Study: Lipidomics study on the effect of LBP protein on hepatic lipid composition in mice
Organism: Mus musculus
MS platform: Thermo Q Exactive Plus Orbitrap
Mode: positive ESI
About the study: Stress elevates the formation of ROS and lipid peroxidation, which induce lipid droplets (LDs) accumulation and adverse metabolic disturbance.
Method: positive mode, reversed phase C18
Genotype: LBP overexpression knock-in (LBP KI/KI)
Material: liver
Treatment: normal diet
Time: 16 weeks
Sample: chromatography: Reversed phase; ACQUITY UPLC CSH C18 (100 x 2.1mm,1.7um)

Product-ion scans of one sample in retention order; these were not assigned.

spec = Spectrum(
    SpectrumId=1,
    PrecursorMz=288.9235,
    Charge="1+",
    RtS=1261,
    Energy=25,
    mzs=[90.9776,220.9354],
    intensities=[999,513]
)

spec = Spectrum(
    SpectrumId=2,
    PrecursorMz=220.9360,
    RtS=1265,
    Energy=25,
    mzs=[90.9776],
    intensities=[999]
)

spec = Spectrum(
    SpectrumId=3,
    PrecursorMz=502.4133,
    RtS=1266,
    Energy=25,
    mzs=[90.9777,109.1020,173.1179,220.9352,228.8461,228.8682,229.1087,229.1441,288.9226,313.2742,467.3796],
    intensities=[187,248,151,203,95,102,116,617,133,970,999]
)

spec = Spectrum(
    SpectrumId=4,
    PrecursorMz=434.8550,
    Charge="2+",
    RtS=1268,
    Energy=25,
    mzs=[80.3821,90.9776,98.2581,129.7285,137.3017,168.3497,198.2457,220.9355,223.3498,228.6501,259.7283,288.9237,297.5780,301.5307,378.8223],
    intensities=[63,444,84,70,72,69,66,999,64,113,74,614,68,88,73]
)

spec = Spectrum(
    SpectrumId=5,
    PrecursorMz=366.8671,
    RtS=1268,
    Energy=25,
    mzs=[90.9776,220.9355,286.2697],
    intensities=[999,298,84]
)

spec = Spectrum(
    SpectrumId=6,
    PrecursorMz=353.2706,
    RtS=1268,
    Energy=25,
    mzs=[81.0710,83.0862,90.9777,93.0706,95.0868,107.0867,109.1021,121.1017,123.1177,133.1015,135.1174,153.1281,164.9213,173.1329,183.1390,217.0826,229.1675,245.8993,261.2216,279.2339,306.9068,353.2741],
    intensities=[334,161,315,167,333,175,300,353,357,195,275,173,202,166,266,196,273,157,236,410,291,999]
)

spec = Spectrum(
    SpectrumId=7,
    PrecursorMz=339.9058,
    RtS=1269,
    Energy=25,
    mzs=[76.9642,81.0710,83.0863,95.0865,135.1173,144.8900,152.9475,170.9586,231.1667,279.2331],
    intensities=[493,690,568,595,460,453,648,752,999,938]
)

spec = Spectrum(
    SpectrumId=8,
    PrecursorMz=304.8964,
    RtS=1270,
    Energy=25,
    mzs=[90.9776,106.9516,236.9077],
    intensities=[999,49,93]
)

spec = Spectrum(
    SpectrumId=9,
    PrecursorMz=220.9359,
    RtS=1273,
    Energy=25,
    mzs=[90.9776],
    intensities=[999]
)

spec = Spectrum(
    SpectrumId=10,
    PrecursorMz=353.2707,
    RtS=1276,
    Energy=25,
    mzs=[81.0709,83.0863,90.9773,95.0866,107.0866,109.1018,121.1019,123.1172,132.0705,135.1174,147.1171,149.1331,153.1277,164.9215,183.1389,261.2239,274.8108,279.2319,306.9110,353.2743],
    intensities=[505,258,202,475,194,400,354,205,184,334,206,221,292,238,186,215,172,548,173,999]
)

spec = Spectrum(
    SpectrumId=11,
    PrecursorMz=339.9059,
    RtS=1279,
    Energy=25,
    mzs=[80.0683,95.0864,106.9037,109.1022,110.9234,121.1021,135.1186,228.8047,279.2326],
    intensities=[406,539,364,460,361,579,334,703,999]
)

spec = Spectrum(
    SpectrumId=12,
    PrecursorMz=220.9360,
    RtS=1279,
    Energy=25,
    mzs=[90.9775],
    intensities=[999]
)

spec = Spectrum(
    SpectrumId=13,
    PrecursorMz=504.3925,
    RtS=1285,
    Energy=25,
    mzs=[137.0041,150.9105,175.0978,202.2385,213.1124,220.9334,231.0863,231.1225,313.2737,341.2690,347.0107,469.3588],
    intensities=[201,177,246,185,354,185,237,453,723,335,178,999]
)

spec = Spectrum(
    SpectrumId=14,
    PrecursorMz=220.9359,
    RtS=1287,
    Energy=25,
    mzs=[90.9775],
    intensities=[999]
)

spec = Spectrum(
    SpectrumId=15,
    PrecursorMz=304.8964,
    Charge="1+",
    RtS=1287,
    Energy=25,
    mzs=[90.9776,106.9516,221.0789,222.9034,285.8887,287.1671],
    intensities=[999,101,55,48,52,93]
)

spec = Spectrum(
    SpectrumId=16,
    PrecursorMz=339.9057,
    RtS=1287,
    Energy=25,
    mzs=[83.0865,95.0864,104.8512,109.1019,121.1028,137.1333,170.9578,212.0158,230.7871,279.2318,331.2821],
    intensities=[546,510,285,525,380,306,568,332,357,999,317]
)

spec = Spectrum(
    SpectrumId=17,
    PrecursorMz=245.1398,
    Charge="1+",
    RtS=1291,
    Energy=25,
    mzs=[81.0711,83.0864,93.0709,97.1021,107.0870,111.0444,111.0813,113.9645,119.0863,125.0969,129.0555,135.0817,143.0701,143.1081,147.1177,153.0918,157.0874,171.1030,189.1130,203.9606,227.1295,245.1381],
    intensities=[112,232,86,374,175,81,97,112,98,821,81,104,85,89,86,108,88,173,930,83,238,999]
)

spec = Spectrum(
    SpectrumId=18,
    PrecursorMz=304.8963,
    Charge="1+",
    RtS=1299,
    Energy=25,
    mzs=[90.9776,106.9515,226.0756,228.9633,228.9853,236.9088,287.1650],
    intensities=[999,85,76,76,94,85,104]
)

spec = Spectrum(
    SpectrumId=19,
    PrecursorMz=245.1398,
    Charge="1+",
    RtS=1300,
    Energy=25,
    mzs=[81.0709,81.8857,83.0862,97.1020,107.0861,111.0817,113.9649,121.1021,123.9544,125.0967,133.1018,153.0920,171.1020,175.0975,184.9595,189.1133,203.1274,227.1286,245.1382],
    intensities=[77,80,204,406,118,118,100,101,87,758,96,98,137,103,80,788,106,205,999]
)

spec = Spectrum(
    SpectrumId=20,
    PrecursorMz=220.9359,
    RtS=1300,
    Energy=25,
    mzs=[90.9775],
    intensities=[999]
)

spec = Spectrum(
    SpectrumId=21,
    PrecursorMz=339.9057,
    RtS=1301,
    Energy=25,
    mzs=[80.9482,81.0709,95.0863,109.1021,110.9147,170.9587,196.1317,279.2314,298.8800],
    intensities=[400,596,971,477,433,537,473,999,508]
)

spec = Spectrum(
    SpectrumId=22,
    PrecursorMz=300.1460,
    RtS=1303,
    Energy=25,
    mzs=[77.1062,89.0609,133.0865,141.1270,216.9510,220.8888,234.9624,265.2169,283.1899,300.1456],
    intensities=[20,28,23,24,53,23,67,33,28,999]
)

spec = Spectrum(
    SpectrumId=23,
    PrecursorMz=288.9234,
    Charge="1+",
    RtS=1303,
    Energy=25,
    mzs=[90.9776,220.9354],
    intensities=[999,554]
)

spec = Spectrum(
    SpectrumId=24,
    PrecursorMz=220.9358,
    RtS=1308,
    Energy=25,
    mzs=[90.9775],
    intensities=[999]
)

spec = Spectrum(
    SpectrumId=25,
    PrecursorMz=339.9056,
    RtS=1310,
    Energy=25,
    mzs=[83.0865,97.1021,109.1021,110.9273,170.9590,175.2148,229.9768,279.2308,280.2335],
    intensities=[578,473,507,470,999,495,623,957,590]
)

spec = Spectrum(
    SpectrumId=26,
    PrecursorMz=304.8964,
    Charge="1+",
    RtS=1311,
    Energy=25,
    mzs=[90.9775,110.9289,236.9090,287.1678],
    intensities=[999,86,109,97]
)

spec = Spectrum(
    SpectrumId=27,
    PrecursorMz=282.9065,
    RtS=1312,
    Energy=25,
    mzs=[81.0706,83.0866,89.0609,95.0865,97.1019,99.0812,109.1021,123.1178,133.0869,135.1175,149.1332,151.1130,163.1115,201.1644,219.1753,230.7929,232.9292,237.1866,247.1705,250.9391,265.1816,265.2170],
    intensities=[632,455,680,504,406,363,640,438,480,624,479,375,418,377,559,415,705,418,986,518,999,725]
)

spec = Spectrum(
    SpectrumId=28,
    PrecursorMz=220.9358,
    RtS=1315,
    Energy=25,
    mzs=[90.9776],
    intensities=[999]
)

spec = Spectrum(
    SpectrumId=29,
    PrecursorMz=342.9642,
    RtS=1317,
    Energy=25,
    mzs=[82.9115,82.9461,105.0341,163.0764,188.7704,228.8471,300.2630],
    intensities=[220,249,298,999,187,265,265]
)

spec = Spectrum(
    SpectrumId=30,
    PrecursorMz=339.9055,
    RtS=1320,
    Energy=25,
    mzs=[81.0712,95.0866,109.1018,135.1175,139.9775,170.9585,279.2333],
    intensities=[425,448,329,420,321,390,999]
)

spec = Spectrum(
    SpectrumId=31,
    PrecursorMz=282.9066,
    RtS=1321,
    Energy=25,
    mzs=[81.0710,83.0866,89.0608,95.0864,107.0867,109.1023,121.1020,123.1175,125.0970,135.1183,141.1281,149.1334,230.0215,232.9297,241.1458,247.1707,247.2445,250.9404,255.9443,265.1819,265.2173,265.2542],
    intensities=[781,569,855,748,385,649,628,445,315,403,393,333,329,900,383,873,345,319,394,999,655,432]
)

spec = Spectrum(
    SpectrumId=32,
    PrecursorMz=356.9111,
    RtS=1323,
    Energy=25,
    mzs=[81.0708,90.9776,220.9354,222.7665,229.1784,244.9046,259.0291,259.1782,288.9239,311.2943],
    intensities=[140,518,999,57,118,60,58,59,405,234]
)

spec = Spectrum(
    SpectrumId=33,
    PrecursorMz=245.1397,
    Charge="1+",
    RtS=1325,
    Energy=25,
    mzs=[81.0708,83.0866,95.0866,97.0652,97.1019,107.0864,111.0450,113.9644,119.0866,125.0967,135.0809,143.0716,143.1082,153.0918,161.1333,171.1022,175.1492,185.0824,189.1131,203.1294,227.1280,245.1387],
    intensities=[92,232,76,80,430,145,124,203,126,742,125,141,90,107,152,158,127,91,999,105,198,923]
)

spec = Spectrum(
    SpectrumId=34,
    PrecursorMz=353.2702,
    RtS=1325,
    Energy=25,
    mzs=[81.0705,83.0867,90.9775,95.0861,109.1014,121.1023,123.1179,135.1172,138.1268,147.1178,149.1333,151.1490,153.1287,183.1377,186.1668,218.0315,222.9429,261.2215,279.2320,293.2124,308.7831,353.2674],
    intensities=[307,221,175,382,252,328,359,359,196,183,161,163,198,202,157,204,193,236,340,218,156,999]
)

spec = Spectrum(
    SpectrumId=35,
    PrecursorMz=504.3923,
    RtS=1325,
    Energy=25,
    mzs=[90.9774,175.0970,182.9532,213.1134,221.1694,231.1245,285.8280,313.2745,341.2686,351.7056,469.3567],
    intensities=[212,198,159,616,156,362,146,883,293,155,999]
)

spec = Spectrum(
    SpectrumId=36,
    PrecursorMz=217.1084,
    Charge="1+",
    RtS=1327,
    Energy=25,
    mzs=[79.0547,80.9485,81.0705,93.0707,95.0865,97.0655,97.1022,101.0608,111.0448,121.1020,125.0601,125.0966,129.0548,133.1018,143.0711,147.1173,155.0709,161.0814,173.0816,175.1482,199.0966,217.1062],
    intensities=[39,87,57,41,53,96,39,32,196,33,56,39,80,55,266,56,340,75,393,42,84,999]
)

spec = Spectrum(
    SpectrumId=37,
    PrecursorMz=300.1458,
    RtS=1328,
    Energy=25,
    mzs=[89.0606,95.0861,133.0863,216.9515,228.8077,234.9617,237.8136,247.1696,265.1786,265.2162,300.1454],
    intensities=[33,39,40,42,19,72,20,26,26,35,999]
)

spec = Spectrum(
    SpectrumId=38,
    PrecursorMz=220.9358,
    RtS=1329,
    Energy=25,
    mzs=[90.9776],
    intensities=[999]
)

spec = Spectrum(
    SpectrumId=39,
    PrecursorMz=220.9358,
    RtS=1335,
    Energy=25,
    mzs=[90.9775],
    intensities=[999]
)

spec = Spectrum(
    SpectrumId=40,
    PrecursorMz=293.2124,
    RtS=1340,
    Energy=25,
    mzs=[81.0706,90.9774,93.0703,95.0863,107.0864,109.1019,121.1020,123.0814,131.0861,135.0812,144.8706,149.0968,163.1130,165.1294,228.8006,229.1957,239.1804,247.2063,257.1903,275.1681,275.2018,293.2107],
    intensities=[143,143,120,158,93,82,76,77,84,121,69,116,88,70,85,117,76,227,145,78,812,999]
)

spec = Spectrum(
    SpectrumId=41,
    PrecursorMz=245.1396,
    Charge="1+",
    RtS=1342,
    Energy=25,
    mzs=[81.0707,83.0863,95.0864,97.1021,107.0862,109.1015,110.9255,111.0814,113.9647,121.1014,125.0968,133.1017,143.0708,147.1172,171.1026,175.0976,175.1502,189.1129,227.1283,227.1822,229.8481,245.1380],
    intensities=[123,269,97,322,154,72,98,143,114,118,846,99,89,100,155,94,77,902,174,96,72,999]
)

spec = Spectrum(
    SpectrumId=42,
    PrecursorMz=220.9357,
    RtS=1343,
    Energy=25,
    mzs=[90.9776],
    intensities=[999]
)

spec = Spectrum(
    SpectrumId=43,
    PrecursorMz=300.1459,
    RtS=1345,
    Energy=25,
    mzs=[89.0606,216.9507,231.7546,234.9620,265.1799,265.2137,300.1457],
    intensities=[36,49,31,63,40,33,999]
)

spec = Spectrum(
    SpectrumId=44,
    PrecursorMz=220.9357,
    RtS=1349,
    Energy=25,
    mzs=[90.9776],
    intensities=[999]
)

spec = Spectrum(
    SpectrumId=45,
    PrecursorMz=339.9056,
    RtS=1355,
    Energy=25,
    mzs=[78.0736,81.0713,92.8800,95.0864,109.1020,159.8630,170.9590,272.0008,279.2332,327.9822],
    intensities=[535,636,511,642,879,696,739,618,999,612]
)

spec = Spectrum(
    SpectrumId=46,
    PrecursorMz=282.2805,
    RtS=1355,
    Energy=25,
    mzs=[81.0710,83.0863,90.9773,95.0861,97.1020,111.1176,115.9171,121.1022,131.9713,135.1177,149.1326,214.9009,247.2429,264.1674,264.2018,265.2530,282.2797],
    intensities=[92,115,151,102,120,87,54,71,64,95,109,77,92,64,90,113,999]
)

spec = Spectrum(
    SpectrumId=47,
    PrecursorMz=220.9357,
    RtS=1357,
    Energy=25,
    mzs=[90.9776],
    intensities=[999]
)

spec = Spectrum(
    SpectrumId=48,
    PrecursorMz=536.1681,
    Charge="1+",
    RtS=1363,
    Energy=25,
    mzs=[88.0758,149.0476,167.0563,190.0877,201.9877,229.9755,239.0963,281.0523,299.0627,344.9749,359.0285,415.0383],
    intensities=[59,77,206,65,72,63,99,107,999,107,113,307]
)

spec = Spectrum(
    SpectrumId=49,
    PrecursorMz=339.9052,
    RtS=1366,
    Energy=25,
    mzs=[95.0866,121.1018,152.9476,198.7651,203.1258,231.1891,279.2323,287.1253],
    intensities=[828,442,465,388,472,430,999,481]
)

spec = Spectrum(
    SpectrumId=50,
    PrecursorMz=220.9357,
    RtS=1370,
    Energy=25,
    mzs=[90.9775],
    intensities=[999]
)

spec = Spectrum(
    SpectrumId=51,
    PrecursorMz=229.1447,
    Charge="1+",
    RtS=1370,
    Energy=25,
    mzs=[81.0707,95.0863,109.0651,109.1020,119.0864,123.0811,137.0608,137.0966,147.1177,151.0758,155.0702,155.1072,165.1286,169.0863,173.1180,187.0965,193.1227,229.1438],
    intensities=[119,76,65,999,72,102,134,67,89,87,58,109,69,101,402,61,45,795]
)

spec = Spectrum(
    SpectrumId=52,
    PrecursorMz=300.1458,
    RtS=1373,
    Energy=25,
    mzs=[81.0705,100.0426,133.0863,167.1834,168.0214,197.1910,216.9515,234.9610,246.2308,265.1808,283.1501,300.1457],
    intensities=[27,20,22,22,22,30,59,51,28,32,30,999]
)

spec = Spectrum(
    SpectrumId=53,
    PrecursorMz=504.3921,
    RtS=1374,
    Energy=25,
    mzs=[82.8736,114.8954,213.1127,231.1222,313.2747,316.1715,341.2674,469.3539],
    intensities=[180,209,447,465,668,184,316,999]
)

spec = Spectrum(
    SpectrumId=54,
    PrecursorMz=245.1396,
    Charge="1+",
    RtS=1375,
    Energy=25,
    mzs=[81.0709,83.0864,95.0861,97.0659,97.1020,107.0864,111.0812,119.0855,125.0969,133.1020,139.0762,143.1075,153.0556,163.1490,171.1014,189.1128,203.1288,227.1290,245.1383],
    intensities=[99,132,63,80,410,192,115,75,865,112,98,70,80,77,90,865,96,158,999]
)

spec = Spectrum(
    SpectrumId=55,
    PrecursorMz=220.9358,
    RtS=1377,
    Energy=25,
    mzs=[90.9776],
    intensities=[999]
)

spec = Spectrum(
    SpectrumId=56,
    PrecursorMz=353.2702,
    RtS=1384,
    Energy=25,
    mzs=[81.0708,83.0863,90.9777,93.0706,95.0862,109.1016,121.1019,123.1178,127.1129,135.1174,230.9134,261.2207,279.2328,294.8793,353.2740],
    intensities=[413,176,290,201,546,419,276,249,242,433,269,367,460,191,999]
)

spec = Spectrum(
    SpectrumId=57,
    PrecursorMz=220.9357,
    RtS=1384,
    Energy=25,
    mzs=[90.9776],
    intensities=[999]
)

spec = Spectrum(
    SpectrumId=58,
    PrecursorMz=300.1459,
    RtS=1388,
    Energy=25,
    mzs=[86.0045,89.0598,95.0862,110.9320,144.8960,216.9511,230.1184,234.9613,255.8336,258.1803,265.1804,265.2165,300.1454],
    intensities=[22,23,23,26,24,43,49,57,23,29,60,40,999]
)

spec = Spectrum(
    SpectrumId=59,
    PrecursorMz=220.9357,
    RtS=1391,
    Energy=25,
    mzs=[90.9776],
    intensities=[999]
)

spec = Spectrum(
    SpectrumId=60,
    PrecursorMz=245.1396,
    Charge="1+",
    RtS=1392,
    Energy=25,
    mzs=[79.0549,81.0706,83.0864,97.1018,107.0862,113.9643,117.0900,121.1019,125.0969,131.9749,133.1019,135.0806,143.1067,147.1162,153.0910,171.1026,189.1130,189.1633,203.1262,227.1295,228.8101,245.1385],
    intensities=[101,121,174,371,213,135,67,119,775,93,94,113,73,79,70,136,912,76,79,142,149,999]
)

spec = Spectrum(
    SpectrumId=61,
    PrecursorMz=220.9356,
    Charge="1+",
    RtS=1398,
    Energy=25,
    mzs=[90.9775],
    intensities=[999]
)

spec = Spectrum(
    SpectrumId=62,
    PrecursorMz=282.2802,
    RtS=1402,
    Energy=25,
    mzs=[83.0861,84.9604,90.9777,95.0861,97.1017,135.1166,214.0064,247.2424,264.1673,264.2007,264.2337,265.2192,265.2524,282.2794],
    intensities=[136,67,82,103,91,68,67,119,71,146,67,70,128,999]
)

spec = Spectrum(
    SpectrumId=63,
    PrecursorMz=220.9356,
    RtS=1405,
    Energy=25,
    mzs=[90.9776],
    intensities=[999]
)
